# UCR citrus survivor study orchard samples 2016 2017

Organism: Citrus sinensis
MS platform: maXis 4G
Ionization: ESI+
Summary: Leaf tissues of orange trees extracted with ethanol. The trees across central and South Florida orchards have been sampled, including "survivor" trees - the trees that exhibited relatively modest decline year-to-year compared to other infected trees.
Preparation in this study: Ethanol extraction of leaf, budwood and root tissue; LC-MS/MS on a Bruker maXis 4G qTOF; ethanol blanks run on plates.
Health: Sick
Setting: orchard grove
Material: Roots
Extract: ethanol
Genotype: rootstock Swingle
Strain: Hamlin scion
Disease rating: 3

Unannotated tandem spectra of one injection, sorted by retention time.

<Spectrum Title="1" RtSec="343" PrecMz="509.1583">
<ions>
<Peak x="281.080" rel="1.00"/>
<Peak x="299.090" rel="0.35"/>
<Peak x="251.069" rel="0.33"/>
<Peak x="371.110" rel="0.12"/>
<Peak x="397.662" rel="0.11"/>
<Peak x="282.079" rel="0.11"/>
<Peak x="229.087" rel="0.10"/>
<Peak x="457.120" rel="0.08"/>
<Peak x="283.080" rel="0.08"/>
<Peak x="257.070" rel="0.07"/>
<Peak x="230.101" rel="0.06"/>
<Peak x="425.085" rel="0.06"/>
<Peak x="467.177" rel="0.06"/>
<Peak x="500.692" rel="0.05"/>
<Peak x="214.059" rel="0.05"/>
<Peak x="257.244" rel="0.05"/>
<Peak x="269.033" rel="0.05"/>
<Peak x="460.201" rel="0.05"/>
<Peak x="193.088" rel="0.05"/>
<Peak x="428.996" rel="0.05"/>
<Peak x="213.056" rel="0.05"/>
<Peak x="312.908" rel="0.05"/>
<Peak x="303.052" rel="0.05"/>
<Peak x="380.114" rel="0.05"/>
<Peak x="507.372" rel="0.05"/>
<Peak x="173.059" rel="0.04"/>
<Peak x="301.080" rel="0.04"/>
<Peak x="404.132" rel="0.04"/>
</ions>
</Spectrum>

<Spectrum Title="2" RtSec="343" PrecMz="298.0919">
<ions>
<Peak x="197.097" rel="1.00"/>
<Peak x="155.084" rel="0.29"/>
<Peak x="182.072" rel="0.28"/>
<Peak x="175.035" rel="0.27"/>
<Peak x="154.077" rel="0.26"/>
<Peak x="229.084" rel="0.25"/>
<Peak x="112.991" rel="0.22"/>
<Peak x="153.073" rel="0.21"/>
<Peak x="214.070" rel="0.21"/>
<Peak x="169.102" rel="0.20"/>
<Peak x="136.008" rel="0.19"/>
<Peak x="163.035" rel="0.19"/>
<Peak x="223.994" rel="0.17"/>
<Peak x="266.070" rel="0.17"/>
<Peak x="281.077" rel="0.17"/>
<Peak x="250.127" rel="0.16"/>
<Peak x="265.054" rel="0.16"/>
<Peak x="266.950" rel="0.16"/>
<Peak x="179.076" rel="0.15"/>
<Peak x="247.103" rel="0.15"/>
<Peak x="245.065" rel="0.14"/>
<Peak x="134.057" rel="0.14"/>
<Peak x="222.089" rel="0.14"/>
<Peak x="252.097" rel="0.14"/>
<Peak x="256.259" rel="0.14"/>
<Peak x="136.118" rel="0.13"/>
<Peak x="160.078" rel="0.13"/>
<Peak x="254.291" rel="0.13"/>
</ions>
</Spectrum>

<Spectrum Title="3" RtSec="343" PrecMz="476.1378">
<ions>
<Peak x="251.067" rel="1.00"/>
<Peak x="269.078" rel="0.30"/>
<Peak x="229.084" rel="0.21"/>
<Peak x="371.106" rel="0.15"/>
<Peak x="266.069" rel="0.14"/>
<Peak x="275.074" rel="0.08"/>
<Peak x="252.074" rel="0.07"/>
<Peak x="257.065" rel="0.06"/>
<Peak x="230.083" rel="0.06"/>
<Peak x="270.089" rel="0.06"/>
<Peak x="380.108" rel="0.05"/>
<Peak x="292.094" rel="0.05"/>
<Peak x="372.115" rel="0.04"/>
<Peak x="476.145" rel="0.04"/>
<Peak x="362.097" rel="0.03"/>
<Peak x="257.153" rel="0.03"/>
<Peak x="379.043" rel="0.02"/>
<Peak x="123.052" rel="0.02"/>
<Peak x="383.129" rel="0.02"/>
<Peak x="97.132" rel="0.02"/>
<Peak x="427.112" rel="0.02"/>
<Peak x="189.055" rel="0.02"/>
<Peak x="211.072" rel="0.02"/>
<Peak x="242.074" rel="0.02"/>
<Peak x="455.123" rel="0.02"/>
<Peak x="174.076" rel="0.02"/>
<Peak x="176.158" rel="0.02"/>
<Peak x="234.148" rel="0.02"/>
</ions>
</Spectrum>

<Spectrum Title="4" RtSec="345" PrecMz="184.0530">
<ions>
<Peak x="182.055" rel="1.00"/>
<Peak x="170.042" rel="0.55"/>
<Peak x="161.036" rel="0.50"/>
<Peak x="173.039" rel="0.41"/>
<Peak x="159.967" rel="0.34"/>
<Peak x="179.048" rel="0.26"/>
<Peak x="153.929" rel="0.19"/>
<Peak x="142.051" rel="0.19"/>
<Peak x="162.044" rel="0.18"/>
<Peak x="113.960" rel="0.16"/>
<Peak x="170.196" rel="0.16"/>
<Peak x="116.974" rel="0.15"/>
<Peak x="163.118" rel="0.14"/>
<Peak x="178.999" rel="0.12"/>
<Peak x="177.964" rel="0.11"/>
<Peak x="182.015" rel="0.11"/>
<Peak x="165.015" rel="0.09"/>
<Peak x="113.100" rel="0.08"/>
<Peak x="164.051" rel="0.06"/>
</ions>
</Spectrum>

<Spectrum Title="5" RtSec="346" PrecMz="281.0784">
<ions>
<Peak x="281.078" rel="1.00"/>
<Peak x="181.088" rel="0.01"/>
</ions>
</Spectrum>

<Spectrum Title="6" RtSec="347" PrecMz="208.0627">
<ions>
<Peak x="185.047" rel="1.00"/>
<Peak x="194.049" rel="0.95"/>
<Peak x="208.063" rel="0.51"/>
<Peak x="176.044" rel="0.14"/>
<Peak x="161.024" rel="0.13"/>
<Peak x="171.083" rel="0.13"/>
<Peak x="176.217" rel="0.11"/>
<Peak x="206.057" rel="0.11"/>
<Peak x="155.048" rel="0.11"/>
<Peak x="170.019" rel="0.10"/>
<Peak x="147.023" rel="0.09"/>
<Peak x="124.017" rel="0.09"/>
<Peak x="167.036" rel="0.09"/>
<Peak x="172.051" rel="0.09"/>
<Peak x="125.989" rel="0.08"/>
<Peak x="146.961" rel="0.08"/>
<Peak x="165.071" rel="0.07"/>
<Peak x="184.053" rel="0.07"/>
<Peak x="128.058" rel="0.07"/>
<Peak x="169.032" rel="0.07"/>
<Peak x="139.092" rel="0.06"/>
<Peak x="180.055" rel="0.06"/>
<Peak x="188.042" rel="0.06"/>
<Peak x="173.056" rel="0.06"/>
<Peak x="156.064" rel="0.06"/>
</ions>
</Spectrum>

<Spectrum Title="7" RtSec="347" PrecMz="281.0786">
<ions>
<Peak x="281.078" rel="1.00"/>
</ions>
</Spectrum>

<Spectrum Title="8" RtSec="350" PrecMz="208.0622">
<ions>
<Peak x="185.046" rel="1.00"/>
<Peak x="194.052" rel="0.90"/>
<Peak x="208.060" rel="0.19"/>
<Peak x="176.043" rel="0.18"/>
<Peak x="168.083" rel="0.11"/>
<Peak x="156.031" rel="0.09"/>
<Peak x="199.075" rel="0.07"/>
<Peak x="129.020" rel="0.07"/>
<Peak x="197.059" rel="0.07"/>
<Peak x="125.985" rel="0.07"/>
<Peak x="151.044" rel="0.07"/>
<Peak x="171.079" rel="0.06"/>
<Peak x="182.096" rel="0.06"/>
<Peak x="195.107" rel="0.06"/>
<Peak x="143.976" rel="0.05"/>
<Peak x="148.020" rel="0.05"/>
<Peak x="189.131" rel="0.05"/>
<Peak x="195.055" rel="0.05"/>
<Peak x="133.065" rel="0.05"/>
<Peak x="159.019" rel="0.05"/>
<Peak x="162.011" rel="0.05"/>
<Peak x="174.985" rel="0.05"/>
<Peak x="200.051" rel="0.05"/>
<Peak x="206.060" rel="0.05"/>
<Peak x="165.020" rel="0.04"/>
<Peak x="184.816" rel="0.04"/>
<Peak x="197.032" rel="0.04"/>
<Peak x="156.082" rel="0.04"/>
</ions>
</Spectrum>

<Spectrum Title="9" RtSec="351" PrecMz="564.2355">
<ions>
<Peak x="306.146" rel="1.00"/>
<Peak x="281.077" rel="0.21"/>
<Peak x="307.148" rel="0.16"/>
<Peak x="299.089" rel="0.11"/>
<Peak x="196.113" rel="0.08"/>
<Peak x="324.157" rel="0.06"/>
<Peak x="181.089" rel="0.05"/>
<Peak x="259.099" rel="0.05"/>
<Peak x="282.081" rel="0.05"/>
<Peak x="284.165" rel="0.04"/>
<Peak x="419.653" rel="0.02"/>
<Peak x="432.186" rel="0.02"/>
<Peak x="337.104" rel="0.02"/>
<Peak x="203.069" rel="0.02"/>
<Peak x="266.154" rel="0.02"/>
<Peak x="304.152" rel="0.02"/>
<Peak x="300.087" rel="0.02"/>
<Peak x="260.097" rel="0.02"/>
<Peak x="351.076" rel="0.02"/>
<Peak x="420.150" rel="0.02"/>
<Peak x="347.172" rel="0.01"/>
<Peak x="308.154" rel="0.01"/>
<Peak x="318.094" rel="0.01"/>
<Peak x="182.095" rel="0.01"/>
<Peak x="306.057" rel="0.01"/>
<Peak x="307.106" rel="0.01"/>
<Peak x="432.687" rel="0.01"/>
</ions>
</Spectrum>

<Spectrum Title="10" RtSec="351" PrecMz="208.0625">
<ions>
<Peak x="185.048" rel="1.00"/>
<Peak x="199.055" rel="0.31"/>
<Peak x="208.062" rel="0.26"/>
<Peak x="181.089" rel="0.21"/>
<Peak x="184.969" rel="0.21"/>
<Peak x="197.059" rel="0.19"/>
<Peak x="140.045" rel="0.14"/>
<Peak x="138.033" rel="0.13"/>
<Peak x="185.174" rel="0.13"/>
<Peak x="195.064" rel="0.13"/>
<Peak x="201.044" rel="0.12"/>
<Peak x="171.096" rel="0.11"/>
<Peak x="176.210" rel="0.11"/>
<Peak x="176.050" rel="0.11"/>
<Peak x="194.053" rel="0.10"/>
<Peak x="125.985" rel="0.10"/>
<Peak x="154.049" rel="0.10"/>
<Peak x="167.035" rel="0.10"/>
<Peak x="185.227" rel="0.10"/>
<Peak x="162.004" rel="0.09"/>
<Peak x="167.016" rel="0.09"/>
<Peak x="169.064" rel="0.09"/>
<Peak x="165.066" rel="0.08"/>
<Peak x="194.100" rel="0.08"/>
<Peak x="161.061" rel="0.08"/>
<Peak x="168.090" rel="0.08"/>
<Peak x="174.984" rel="0.08"/>
<Peak x="181.063" rel="0.08"/>
</ions>
</Spectrum>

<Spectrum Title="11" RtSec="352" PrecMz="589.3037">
<ions>
<Peak x="306.145" rel="1.00"/>
<Peak x="307.152" rel="0.18"/>
<Peak x="324.154" rel="0.10"/>
<Peak x="476.138" rel="0.08"/>
<Peak x="361.235" rel="0.08"/>
<Peak x="362.101" rel="0.06"/>
<Peak x="380.108" rel="0.06"/>
<Peak x="266.068" rel="0.05"/>
<Peak x="181.085" rel="0.04"/>
<Peak x="371.093" rel="0.03"/>
<Peak x="349.061" rel="0.03"/>
<Peak x="369.123" rel="0.03"/>
<Peak x="275.074" rel="0.03"/>
<Peak x="352.923" rel="0.03"/>
<Peak x="229.091" rel="0.03"/>
<Peak x="196.113" rel="0.03"/>
<Peak x="314.096" rel="0.03"/>
<Peak x="359.212" rel="0.02"/>
<Peak x="361.159" rel="0.02"/>
<Peak x="386.896" rel="0.02"/>
<Peak x="463.010" rel="0.02"/>
<Peak x="284.162" rel="0.02"/>
<Peak x="545.154" rel="0.02"/>
<Peak x="279.079" rel="0.02"/>
<Peak x="347.172" rel="0.02"/>
<Peak x="362.242" rel="0.02"/>
<Peak x="322.091" rel="0.02"/>
<Peak x="525.891" rel="0.02"/>
</ions>
</Spectrum>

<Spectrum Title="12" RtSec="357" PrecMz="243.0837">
<ions>
<Peak x="189.053" rel="1.00"/>
<Peak x="147.045" rel="0.78"/>
<Peak x="201.059" rel="0.59"/>
<Peak x="175.035" rel="0.56"/>
<Peak x="200.040" rel="0.54"/>
<Peak x="154.993" rel="0.46"/>
<Peak x="159.042" rel="0.44"/>
<Peak x="161.068" rel="0.43"/>
<Peak x="183.072" rel="0.43"/>
<Peak x="182.040" rel="0.41"/>
<Peak x="202.770" rel="0.40"/>
<Peak x="177.051" rel="0.34"/>
<Peak x="166.077" rel="0.33"/>
<Peak x="187.040" rel="0.33"/>
<Peak x="231.077" rel="0.33"/>
<Peak x="128.055" rel="0.32"/>
<Peak x="227.093" rel="0.32"/>
<Peak x="227.200" rel="0.30"/>
<Peak x="228.067" rel="0.29"/>
<Peak x="205.220" rel="0.28"/>
<Peak x="209.027" rel="0.27"/>
<Peak x="177.082" rel="0.26"/>
<Peak x="157.027" rel="0.24"/>
<Peak x="171.031" rel="0.23"/>
<Peak x="217.093" rel="0.22"/>
<Peak x="135.009" rel="0.16"/>
<Peak x="199.122" rel="0.16"/>
</ions>
</Spectrum>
